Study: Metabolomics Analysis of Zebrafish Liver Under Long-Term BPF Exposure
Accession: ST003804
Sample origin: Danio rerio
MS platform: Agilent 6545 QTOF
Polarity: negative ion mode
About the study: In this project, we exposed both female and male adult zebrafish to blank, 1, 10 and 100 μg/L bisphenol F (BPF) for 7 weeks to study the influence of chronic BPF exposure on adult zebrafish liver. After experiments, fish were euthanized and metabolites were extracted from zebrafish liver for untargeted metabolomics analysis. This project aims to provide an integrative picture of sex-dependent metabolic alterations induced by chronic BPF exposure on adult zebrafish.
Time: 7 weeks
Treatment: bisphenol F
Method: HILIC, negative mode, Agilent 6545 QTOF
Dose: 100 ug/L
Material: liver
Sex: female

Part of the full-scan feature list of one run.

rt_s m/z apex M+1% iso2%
306 143.1 4.1e2 - -
307 174.0 6.2e2 - -
308 179.1 2.8e3 - -
308 89.0 2.0e3 - -
308 88.0 7.8e2 - -
308 131.0 4.4e2 - -
309 337.9 1.4e3 - -
311 194.9 1.4e3 - -
312 232.9 4.5e2 - -
312 209.0 4.4e2 - -
313 95.0 1.0e4 - -
313 173.0 3.1e3 - -
313 154.9 6.8e2 - -
314 165.0 5.1e3 - -
314 339.9 5.9e2 - -
317 280.1 9.9e2 - -
318 309.0 1.5e3 - -
318 145.0 8.9e2 - -
318 335.0 4.8e2 - -
319 135.0 3.2e4 3 -
319 239.0 7.5e2 - -
320 180.1 2.0e3 - -
320 327.1 8.0e2 - -
320 354.0 4.2e2 - -
323 303.1 6.3e2 - -
324 167.0 7.6e3 5 -
324 335.1 1.3e3 - -
325 101.0 5.1e2 - -
326 174.0 1.9e3 - -
328 403.0 1.5e3 17 -
328 127.0 6.4e2 - -
329 185.0 5.3e2 - -
329 377.0 5.1e2 - -
329 115.1 4.8e2 - -
330 307.0 6.6e2 - -
330 385.0 6.0e2 - -
330 402.0 4.0e2 - -
331 203.1 2.5e5 5 1
331 415.1 7.9e3 14 -
331 99.0 2.8e3 - -
331 407.1 1.8e3 - -
331 414.1 1.8e3 - -
331 102.1 9.4e2 - -
331 429.1 8.2e2 - -
332 171.0 1.7e3 - -
333 395.1 1.7e3 - -
336 383.1 2.8e3 14 -
336 113.0 1.5e3 - -
336 487.1 5.4e2 - -
337 391.1 2.8e3 18 -
337 390.1 7.7e2 - -
338 455.1 5.2e2 - -
339 180.1 9.5e2 - -
339 242.1 4.7e2 - -
339 206.0 4.2e2 - -
339 85.0 4.1e2 - -
340 245.0 7.4e3 7 -
340 367.1 3.7e3 15 -
340 104.0 3.0e3 - -
340 366.1 8.6e2 - -
340 190.0 5.3e2 - -
340 196.1 4.3e2 - -
341 215.0 3.6e3 - -
341 161.0 2.5e3 - -
341 113.0 2.5e3 - -
341 83.0 8.7e2 - -
341 283.0 8.6e2 - -
341 463.1 6.1e2 - -
342 119.0 5.3e3 - -
342 361.0 1.0e3 - -
342 173.1 6.0e2 - -
342 209.0 5.5e2 - -
342 225.1 5.1e2 - -
342 360.1 4.5e2 - -
343 217.0 1.2e3 - -
343 784.2 1.0e3 38 -
344 116.9 1.2e3 - -
344 344.1 6.7e2 - -
344 236.1 4.4e2 - -
346 195.1 5.4e3 - -
346 220.0 8.8e2 - -
346 149.0 6.7e2 - -
347 227.0 6.0e2 - -
348 173.0 1.2e3 - -
349 175.0 1.2e4 - -
349 143.1 1.0e3 - -
349 345.1 4.1e2 - -
350 165.0 7.0e3 - -
350 349.2 5.5e2 - -
351 204.1 5.2e2 - -
351 172.0 4.6e2 - -
352 101.0 2.0e3 - -
352 128.0 9.4e2 - -
352 131.0 6.8e2 - -
352 191.1 6.4e2 - -
353 179.1 1.5e4 - -
353 359.1 3.8e3 15 -
353 71.0 2.6e3 - -
353 143.0 1.7e3 - -
353 160.1 9.7e2 - -
